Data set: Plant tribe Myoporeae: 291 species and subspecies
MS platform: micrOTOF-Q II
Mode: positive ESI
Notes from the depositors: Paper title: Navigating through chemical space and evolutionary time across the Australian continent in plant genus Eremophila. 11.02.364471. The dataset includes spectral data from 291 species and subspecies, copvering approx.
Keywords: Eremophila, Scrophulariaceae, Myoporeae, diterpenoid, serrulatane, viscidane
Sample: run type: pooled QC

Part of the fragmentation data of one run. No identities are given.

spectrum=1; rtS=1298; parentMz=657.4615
M/Z | intensity
109.1054 | 5.4
131.0820 | 6.9
145.1070 | 7.1
161.1415 | 5.5
199.1488 | 5.6
201.1643 | 9.0
255.2108 | 29.0
256.2117 | 6.6
257.2268 | 14.8
273.2223 | 44.3
274.2247 | 12.4
285.2205 | 23.1
301.2151 | 44.6
302.2152 | 9.4
319.2253 | 9.4
320.2233 | 5.3
558.4510 | 5.2
586.4277 | 5.8
596.1652 | 11.1
603.4417 | 100.0
604.4453 | 44.7
605.4733 | 7.3

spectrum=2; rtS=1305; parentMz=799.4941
M/Z | intensity
113.1228 | 7.1
133.1006 | 5.6
267.2075 | 13.5
285.2289 | 10.0
287.2347 | 6.3
303.2311 | 100.0
304.2353 | 37.9
367.8462 | 5.2
497.2695 | 5.9
497.4413 | 5.3

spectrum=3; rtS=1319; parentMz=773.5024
M/Z | intensity
137.1266 | 6.7
259.2018 | 17.7
260.2075 | 5.2
261.2216 | 8.4
261.2708 | 6.4
303.2279 | 6.2
333.2328 | 23.7
335.2578 | 39.6
398.2514 | 5.3
408.3457 | 6.2
497.3017 | 5.4
513.4026 | 5.2
529.3836 | 5.2
593.4193 | 7.1
611.4614 | 100.0
612.4792 | 42.0
613.4759 | 12.0
690.5782 | 5.7
737.4775 | 7.0
738.5165 | 7.4
739.4881 | 5.2
773.5015 | 15.9

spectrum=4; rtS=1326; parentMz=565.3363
M/Z | intensity
93.0851 | 5.4
249.0437 | 4.9
343.2276 | 11.3
385.2313 | 4.9
429.2267 | 100.0
430.2298 | 25.3
431.2295 | 17.8

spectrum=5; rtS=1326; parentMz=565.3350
M/Z | intensity
247.2022 | 5.1
267.2711 | 4.2
277.2197 | 4.9
341.3458 | 4.5
343.2315 | 8.9
385.2243 | 4.9
429.2264 | 100.0
430.2293 | 39.4
430.3085 | 5.4
431.2554 | 4.4
470.3521 | 4.1
503.2309 | 4.5
530.7814 | 4.3

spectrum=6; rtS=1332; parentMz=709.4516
M/Z | intensity
81.0666 | 5.1
95.0866 | 5.7
107.0878 | 6.2
121.1064 | 5.6
137.0972 | 6.9
147.1217 | 5.6
179.1170 | 6.9
187.1535 | 7.0
257.2497 | 6.5
267.2157 | 7.8
267.2632 | 6.7
285.2217 | 17.6
303.2314 | 100.0
304.2364 | 28.0
305.2304 | 6.1

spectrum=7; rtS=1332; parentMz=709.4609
M/Z | intensity
81.0712 | 4.4
95.0878 | 3.5
109.1056 | 5.2
123.1121 | 3.8
125.0943 | 3.5
135.1186 | 3.6
151.1087 | 2.8
161.1337 | 4.0
177.1947 | 2.8
191.1666 | 3.0
207.1494 | 3.1
211.1488 | 3.0
219.1909 | 2.7
241.1993 | 5.2
257.2228 | 4.1
261.2166 | 2.8
267.2154 | 8.1
268.2144 | 3.0
285.2203 | 15.5
286.2193 | 6.1
303.2312 | 100.0
304.2365 | 13.0

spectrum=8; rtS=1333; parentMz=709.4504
M/Z | intensity
91.0555 | 4.2
109.0648 | 3.0
123.1154 | 4.2
135.1160 | 6.4
137.0951 | 7.1
147.1128 | 4.7
151.1120 | 3.1
161.1387 | 4.5
187.1452 | 2.8
201.1673 | 3.0
205.1524 | 3.3
207.1441 | 3.0
241.1951 | 3.0
242.1924 | 3.8
259.2048 | 5.2
267.2115 | 10.0
275.2311 | 3.6
285.2222 | 19.3
286.2297 | 3.2
303.2308 | 100.0
304.2364 | 18.2
305.2358 | 3.8

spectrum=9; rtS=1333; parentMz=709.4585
M/Z | intensity
81.0738 | 3.8
109.0655 | 3.1
109.0914 | 3.4
123.1192 | 3.1
125.0926 | 3.1
135.1171 | 3.2
137.0954 | 4.2
161.1316 | 3.0
175.1478 | 2.7
179.1447 | 3.7
207.1412 | 3.2
211.1484 | 3.4
227.1799 | 4.2
257.2264 | 3.3
259.2196 | 4.2
267.2110 | 11.9
285.2227 | 18.3
286.2245 | 3.1
303.2328 | 100.0
303.3256 | 3.8
304.2361 | 20.1
305.2333 | 3.7

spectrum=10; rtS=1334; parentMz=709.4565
M/Z | intensity
81.0672 | 3.7
107.0868 | 3.2
109.1025 | 2.1
123.1149 | 4.6
135.1161 | 3.0
137.0976 | 2.6
151.1129 | 3.3
161.1349 | 6.1
163.1084 | 2.5
175.1504 | 2.5
179.1431 | 3.7
187.1483 | 3.4
191.1524 | 2.3
227.1835 | 3.7
241.1948 | 2.2
267.2132 | 10.3
275.2403 | 2.2
285.2225 | 15.6
286.2197 | 7.8
303.2335 | 100.0
304.2342 | 23.4
305.2380 | 2.7

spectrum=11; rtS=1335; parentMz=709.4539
M/Z | intensity
81.0684 | 4.1
109.0626 | 3.1
109.0977 | 2.1
121.0999 | 2.1
135.1225 | 3.0
137.0959 | 3.9
145.1009 | 2.3
161.1318 | 3.3
179.1460 | 2.8
201.1270 | 2.2
201.1639 | 2.3
219.1726 | 2.2
227.1777 | 4.7
257.2271 | 2.7
259.2029 | 2.5
267.2095 | 7.6
275.2393 | 2.0
285.2205 | 18.1
286.2215 | 4.0
303.2320 | 100.0
304.2345 | 19.6
305.2407 | 2.3

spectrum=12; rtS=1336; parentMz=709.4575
M/Z | intensity
81.0691 | 5.0
95.0874 | 2.7
109.0654 | 2.9
109.1010 | 2.5
121.0985 | 3.4
123.1152 | 2.9
133.1008 | 2.7
135.1177 | 4.0
161.1339 | 3.8
179.1424 | 3.8
199.1504 | 3.0
201.1610 | 2.9
257.2320 | 4.5
259.2091 | 2.8
267.2118 | 11.6
268.2137 | 2.9
275.2410 | 3.6
285.2220 | 14.5
286.2200 | 4.4
303.2336 | 100.0
304.2340 | 25.3
305.2381 | 2.7

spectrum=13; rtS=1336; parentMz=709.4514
M/Z | intensity
81.0677 | 3.5
95.0853 | 3.3
107.0828 | 3.2
109.0669 | 2.9
123.1152 | 3.1
135.1192 | 3.7
137.0920 | 2.4
161.0988 | 2.1
161.1324 | 4.1
179.1423 | 2.5
185.1328 | 3.9
191.1381 | 2.3
199.1502 | 2.2
227.1759 | 4.1
257.2269 | 4.0
259.2107 | 2.1
267.2085 | 8.2
275.2440 | 3.2
285.2224 | 15.8
286.2280 | 4.0
303.2323 | 100.0
304.2343 | 22.8

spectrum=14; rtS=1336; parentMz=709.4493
M/Z | intensity
81.0702 | 3.1
95.0859 | 4.1
109.0657 | 3.2
121.1003 | 2.4
123.0992 | 2.1
133.0986 | 2.2
135.1140 | 4.7
137.0959 | 3.4
161.1344 | 3.1
179.1436 | 3.9
185.1319 | 2.4
225.1628 | 2.2
227.1776 | 3.3
241.2027 | 2.7
267.2141 | 7.7
268.2142 | 3.8
275.2304 | 3.3
285.2210 | 13.9
286.2267 | 3.2
303.2319 | 100.0
304.2353 | 24.6
305.2510 | 2.3

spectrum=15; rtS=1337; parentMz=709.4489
M/Z | intensity
81.0705 | 8.3
95.0855 | 4.8
107.0863 | 3.8
121.0966 | 3.8
135.1196 | 3.2
137.0932 | 5.2
145.1016 | 3.4
149.1330 | 3.0
159.1192 | 4.4
161.1299 | 4.5
175.1433 | 3.5
179.1445 | 3.5
185.1306 | 3.1
201.1698 | 3.6
227.1872 | 3.7
257.2239 | 4.0
267.2089 | 11.5
275.2371 | 4.2
285.2221 | 23.0
286.2211 | 3.8
303.2325 | 100.0
304.2337 | 28.2

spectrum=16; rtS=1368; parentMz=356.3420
M/Z | intensity
62.0602 | 100.0
63.0645 | 5.0
65.0361 | 3.9
69.0684 | 7.3
71.0861 | 25.3
81.0689 | 7.9
83.0861 | 7.0
85.1003 | 32.6
95.0844 | 20.8
97.1188 | 6.3
109.1004 | 9.4
137.1305 | 7.6
338.3443 | 11.2
339.3279 | 16.1
340.3425 | 16.1

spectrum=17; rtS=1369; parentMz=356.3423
M/Z | intensity
62.0601 | 100.0
63.0617 | 6.0
69.0709 | 4.1
71.0856 | 21.6
81.0688 | 9.6
83.0855 | 3.6
85.0993 | 28.9
87.0645 | 3.0
95.0915 | 10.2
97.1061 | 3.1
99.1159 | 3.3
109.1034 | 12.0
111.1160 | 4.4
123.1150 | 8.3
127.1536 | 3.4
137.1297 | 3.8
157.1028 | 3.9
255.1398 | 4.1
338.3384 | 20.8
339.3275 | 34.7

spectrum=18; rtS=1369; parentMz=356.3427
M/Z | intensity
62.0606 | 100.0
63.0630 | 4.9
67.0552 | 10.5
69.0696 | 3.1
71.0860 | 26.2
72.0867 | 2.8
81.0701 | 12.9
83.0856 | 4.6
85.0999 | 24.0
86.1043 | 6.2
93.0752 | 3.2
95.0851 | 9.1
97.1001 | 6.7
99.1198 | 5.1
109.1022 | 11.1
111.1213 | 4.2
114.1396 | 3.3
123.1166 | 7.0
338.3383 | 16.6
339.3335 | 18.6
340.3222 | 6.3
356.3421 | 3.9

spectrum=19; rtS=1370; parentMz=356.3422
M/Z | intensity
57.0739 | 4.8
62.0602 | 100.0
63.0615 | 5.8
69.0690 | 4.3
71.0848 | 20.0
72.0956 | 3.3
81.0692 | 9.9
83.0860 | 8.0
85.1023 | 14.6
95.0867 | 17.5
96.0896 | 3.7
97.1029 | 7.6
99.1139 | 8.1
109.1012 | 14.2
111.1166 | 3.7
113.1317 | 4.5
123.1141 | 4.1
124.1231 | 2.5
127.1448 | 3.3
338.3492 | 18.9
339.3336 | 24.5
340.3297 | 6.4

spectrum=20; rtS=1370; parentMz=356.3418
M/Z | intensity
57.0686 | 5.1
62.0600 | 100.0
63.0611 | 4.2
67.0541 | 4.8
69.0793 | 2.9
71.0857 | 25.3
72.0930 | 3.0
81.0707 | 14.1
82.0866 | 2.8
83.0845 | 7.7
85.1021 | 17.7
95.0862 | 20.3
96.0890 | 3.4
97.1021 | 11.4
99.1157 | 5.0
109.1001 | 9.5
111.1147 | 4.8
123.1200 | 3.7
295.2956 | 3.1
338.3419 | 23.3
339.3285 | 24.0
340.3383 | 5.3

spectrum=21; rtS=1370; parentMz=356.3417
M/Z | intensity
62.0602 | 100.0
63.0594 | 2.0
67.0578 | 3.5
71.0860 | 26.0
81.0689 | 9.8
83.0836 | 6.7
85.1002 | 27.5
95.0854 | 17.3
97.1013 | 5.2
109.1009 | 6.6
109.1310 | 2.1
111.1155 | 4.7
113.1308 | 3.0
123.1206 | 4.3
137.1313 | 2.7
338.3434 | 16.5
339.3279 | 25.7
340.3233 | 7.7
341.3275 | 2.1

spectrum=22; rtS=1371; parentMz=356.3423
M/Z | intensity
62.0600 | 100.0
63.0650 | 4.4
67.0525 | 6.6
69.0739 | 3.4
71.0856 | 26.3
72.0863 | 3.8
81.0705 | 12.0
83.0853 | 9.2
85.1012 | 26.0
86.1027 | 2.4
95.0866 | 15.0
97.1050 | 3.2
99.1190 | 2.1
109.1007 | 7.5
111.1168 | 3.7
113.1292 | 2.6
123.1148 | 5.7
338.3398 | 25.7
339.3248 | 26.4
340.3316 | 6.4

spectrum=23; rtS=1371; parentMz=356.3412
M/Z | intensity
57.0695 | 2.4
62.0601 | 100.0
63.0622 | 2.7
67.0546 | 4.5
69.0701 | 4.6
71.0865 | 20.1
72.0873 | 2.2
81.0700 | 11.3
83.0862 | 8.1
85.1010 | 26.8
86.1022 | 2.3
95.0847 | 23.7
97.1029 | 7.1
99.1165 | 3.8
109.0983 | 10.3
111.1160 | 3.7
113.1289 | 2.7
123.1169 | 3.5
137.1322 | 3.2
338.3404 | 19.1
339.3281 | 26.8
340.3361 | 5.9

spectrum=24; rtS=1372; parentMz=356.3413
M/Z | intensity
54.0654 | 2.3
62.0605 | 100.0
63.0634 | 3.5
67.0557 | 3.2
69.0689 | 6.6
71.0850 | 21.8
81.0709 | 7.3
83.0885 | 7.8
85.1012 | 18.7
95.0850 | 14.6
96.0865 | 2.0
97.1018 | 9.5
99.1167 | 3.8
109.1041 | 10.5
111.1157 | 4.1
296.2962 | 2.4
338.3385 | 14.1
339.3280 | 23.2
340.3258 | 4.1
340.3752 | 2.2

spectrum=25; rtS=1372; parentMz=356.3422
M/Z | intensity
62.0605 | 100.0
63.0629 | 4.8
67.0532 | 7.0
71.0865 | 23.8
81.0699 | 12.4
82.0832 | 4.7
83.0851 | 12.9
85.1013 | 20.4
95.0854 | 24.0
97.1013 | 4.4
99.1181 | 10.8
109.1026 | 16.3
111.1123 | 4.0
113.1305 | 4.4
123.1215 | 3.5
338.3412 | 19.7
339.3243 | 33.2
340.3299 | 13.4

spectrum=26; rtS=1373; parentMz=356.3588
M/Z | intensity
57.0689 | 3.3
62.0599 | 100.0
63.0620 | 6.5
69.0704 | 6.0
71.0858 | 23.0
72.0895 | 2.7
81.0697 | 7.9
83.0844 | 15.6
85.1008 | 34.0
86.1051 | 3.1
95.0841 | 15.2
97.1020 | 8.9
99.1160 | 4.3
109.1010 | 11.8
111.1144 | 4.4
137.1309 | 3.8
338.3447 | 20.4
339.3250 | 33.3
340.3251 | 6.8
356.3641 | 7.5

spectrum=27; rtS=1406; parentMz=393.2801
M/Z | intensity
139.1835 | 5.6
149.0241 | 16.5
376.2584 | 100.0
377.2592 | 30.4
377.3128 | 13.6
378.2623 | 9.8

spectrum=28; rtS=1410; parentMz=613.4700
M/Z | intensity
81.0709 | 32.5
85.0616 | 29.8
93.0694 | 35.1
95.0865 | 36.1
121.1051 | 31.9
123.1151 | 42.4
133.0996 | 62.3
135.1550 | 29.8
161.1324 | 27.7
191.2269 | 26.7
259.2004 | 63.9
261.2149 | 53.4
262.2308 | 38.2
289.2514 | 27.2
333.2485 | 39.8
335.2561 | 100.0
336.2537 | 34.5
337.2776 | 52.3
544.3944 | 25.6
595.4736 | 42.4

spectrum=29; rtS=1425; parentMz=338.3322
M/Z | intensity
69.0692 | 62.7
71.0859 | 37.5
81.0708 | 31.9
83.0856 | 100.0
85.1007 | 26.1
86.0590 | 18.0
93.0677 | 19.4
95.0861 | 33.2
97.0641 | 28.1
97.1019 | 82.1
100.0762 | 37.1
109.1028 | 26.1
111.0828 | 14.0
111.1167 | 36.3
114.0925 | 31.5
121.1029 | 35.7
123.1195 | 18.7
125.0969 | 13.7
128.1077 | 13.4
135.1166 | 29.3
142.1219 | 19.9
153.1240 | 14.3

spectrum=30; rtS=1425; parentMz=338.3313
M/Z | intensity
67.0558 | 18.2
69.0693 | 78.7
71.0871 | 39.9
81.0695 | 39.4
83.0853 | 92.4
85.0996 | 33.6
86.0606 | 22.5
95.0855 | 36.2
97.0641 | 16.3
97.1011 | 100.0
98.1094 | 13.2
100.0743 | 43.9
107.0872 | 20.5
109.0993 | 25.7
111.0792 | 30.8
111.1165 | 23.6
114.0884 | 27.9
121.1017 | 15.8
128.1082 | 28.8
135.1152 | 33.6
139.1115 | 36.7
149.1339 | 20.0

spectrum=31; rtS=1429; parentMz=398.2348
M/Z | intensity
398.2424 | 100.0

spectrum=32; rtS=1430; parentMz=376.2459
M/Z | intensity
209.1264 | 43.7
210.1355 | 35.2
292.2074 | 48.6
293.1830 | 50.0
302.1866 | 100.0
